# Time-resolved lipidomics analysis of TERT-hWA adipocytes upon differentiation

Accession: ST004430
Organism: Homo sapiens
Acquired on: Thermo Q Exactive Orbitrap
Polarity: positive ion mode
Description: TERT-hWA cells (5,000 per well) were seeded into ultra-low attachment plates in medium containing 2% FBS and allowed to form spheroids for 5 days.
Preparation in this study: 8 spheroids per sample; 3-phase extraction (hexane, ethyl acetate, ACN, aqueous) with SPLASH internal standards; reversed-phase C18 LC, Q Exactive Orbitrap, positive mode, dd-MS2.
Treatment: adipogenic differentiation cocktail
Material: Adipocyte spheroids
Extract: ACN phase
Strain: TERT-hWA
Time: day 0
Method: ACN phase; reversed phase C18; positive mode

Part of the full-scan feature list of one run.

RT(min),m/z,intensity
23.66,604.791,4.4e4
23.66,307.189,4.1e4
23.70,286.165,5.6e4
23.70,974.815,4.4e4
23.75,548.829,1.2e5
23.75,286.274,5.4e4
23.75,295.943,5.3e4
23.75,555.177,5.0e4
23.79,616.816,9.7e4
23.79,538.800,5.5e4
23.84,750.794,9.9e4
23.84,407.279,5.9e4
23.84,252.051,5.3e4
23.84,283.175,5.1e4
23.84,310.913,4.8e4
23.84,339.178,4.5e4
23.88,420.969,8.1e4
23.88,257.175,4.7e4
23.88,385.292,4.5e4
23.88,602.851,4.3e4
23.93,556.944,5.8e4
23.93,665.462,5.8e4
23.93,349.237,5.3e4
23.93,531.478,5.1e4
23.93,418.244,4.0e4
23.97,462.147,8.8e4
23.97,820.779,4.9e4
23.97,329.231,4.6e4
23.97,303.985,3.9e4
24.01,268.154,4.6e4
24.01,332.916,4.5e4
24.06,316.212,5.7e4
24.06,409.220,4.2e4
24.10,309.284,5.5e4
24.10,305.172,5.1e4
24.10,391.311,3.9e4
24.15,562.521,7.2e4
24.15,310.201,7.1e4
24.15,271.033,5.5e4
24.15,830.808,5.1e4
24.19,300.114,5.6e4
24.19,421.889,5.0e4
24.19,638.657,5.0e4
24.24,267.269,5.1e4
24.24,507.860,3.9e4
24.28,601.472,5.4e4
24.28,286.165,4.6e4
24.32,406.281,5.6e4
24.32,571.436,5.1e4
24.32,387.136,4.1e4
24.37,353.194,5.6e4
24.37,326.254,5.0e4
24.37,380.228,4.6e4
24.41,300.254,5.6e4
24.41,322.223,4.3e4
24.41,257.211,4.2e4
24.46,828.811,1.4e5
24.46,818.782,8.3e4
24.46,538.146,5.9e4
24.46,427.246,5.5e4
24.46,279.194,3.8e4
24.50,291.157,4.8e4
24.50,256.155,4.5e4
24.55,310.913,5.6e4
24.59,335.175,8.3e4
24.59,560.424,5.2e4
24.59,845.800,4.3e4
24.63,803.543,4.7e4
24.63,339.178,4.7e4
24.68,291.194,5.8e4
24.68,463.131,4.8e4
24.72,820.779,4.9e4
24.77,295.190,5.5e4
24.77,392.229,5.4e4
24.77,604.791,5.2e4
24.77,303.985,4.4e4
24.81,348.202,6.0e4
24.81,365.193,4.3e4
24.90,339.288,4.2e4
24.94,495.834,6.6e4
25.03,286.165,5.1e4
25.03,281.211,4.8e4
25.08,439.872,5.5e4
25.08,276.145,5.4e4
25.08,271.033,5.2e4
25.08,406.281,5.2e4
25.08,353.194,4.8e4
25.12,357.204,5.6e4
25.12,402.358,5.4e4
25.12,341.930,4.8e4
25.12,638.657,4.7e4
25.12,803.544,4.4e4
25.17,334.295,5.1e4
25.17,268.155,4.2e4
25.21,303.985,6.2e4
25.21,374.327,5.5e4
25.21,391.311,4.2e4
25.25,341.094,6.0e4
25.25,268.199,5.7e4
25.30,351.178,5.9e4
25.30,399.178,5.2e4
25.34,301.988,5.3e4
25.39,336.238,5.0e4
25.39,307.152,4.6e4
25.43,322.296,4.5e4
25.43,276.145,4.4e4
25.48,563.822,5.8e4
25.48,628.194,4.9e4
25.52,659.514,4.6e4
25.52,273.139,4.6e4
25.56,261.131,7.0e4
25.61,353.194,5.7e4
25.61,364.175,4.6e4
25.61,391.311,4.2e4
25.61,371.101,4.1e4
25.65,279.194,5.4e4
25.70,538.801,6.0e4
25.70,359.859,5.2e4
25.70,374.327,5.2e4
25.70,322.223,5.0e4
25.74,283.175,6.2e4
25.74,284.222,4.8e4
25.74,281.100,4.5e4
25.79,269.074,7.0e4
25.79,463.132,4.5e4
25.83,427.246,5.2e4
25.87,387.136,5.8e4
25.87,291.157,4.9e4
25.87,301.988,4.7e4
25.87,357.204,4.6e4
25.92,300.254,5.6e4
25.92,560.424,5.6e4
25.92,409.918,5.4e4
25.92,341.267,5.3e4
25.92,384.347,5.0e4
25.92,334.295,4.6e4
25.96,680.867,5.9e4
25.96,332.840,5.0e4
26.01,276.879,7.8e4
26.01,329.230,5.1e4
26.01,353.230,4.8e4
26.05,257.175,6.3e4
26.05,268.199,4.7e4
26.09,536.803,5.9e4
26.09,289.178,5.7e4
26.09,344.035,5.2e4
26.14,341.094,7.8e4
26.14,488.956,7.4e4
26.14,348.202,4.8e4
26.14,363.311,4.4e4
26.18,334.332,5.0e4
26.18,538.801,4.8e4
26.18,372.136,4.6e4
26.23,628.194,5.3e4
26.23,330.264,5.0e4
26.23,278.160,4.3e4
26.31,378.321,5.1e4
26.31,273.139,5.1e4
26.36,327.382,5.6e4
26.40,298.246,7.4e4
26.40,441.211,6.1e4
26.40,359.859,5.8e4
26.40,344.186,5.1e4
26.45,346.223,7.7e4
26.45,369.297,5.1e4
26.49,333.300,1.1e5
26.49,309.131,1.1e5
26.49,456.230,5.6e4
26.49,285.206,5.0e4
26.54,300.254,5.3e4
26.54,371.101,5.1e4
26.58,601.472,5.7e4
26.62,344.105,1.2e5
26.62,563.822,5.3e4
26.67,258.207,5.5e4
26.71,312.363,5.1e4
26.76,274.882,1.2e5
26.76,346.032,5.3e4
26.76,274.171,4.8e4
26.80,317.305,9.6e4
26.80,538.146,7.4e4
26.80,277.178,6.9e4
26.80,688.202,4.9e4
26.80,263.163,4.6e4
26.84,302.197,1.2e5
26.84,276.217,7.9e4
26.84,670.838,6.4e4
26.84,256.163,6.0e4
26.84,291.157,5.5e4
26.84,364.175,5.3e4
26.89,295.227,1.1e5
26.89,276.262,5.7e4
26.89,374.217,5.6e4
26.89,833.242,5.3e4
26.93,665.461,8.5e4
26.93,448.351,7.8e4
26.93,476.419,7.3e4
26.93,387.136,6.3e4
26.93,319.285,6.1e4
26.93,334.837,5.5e4
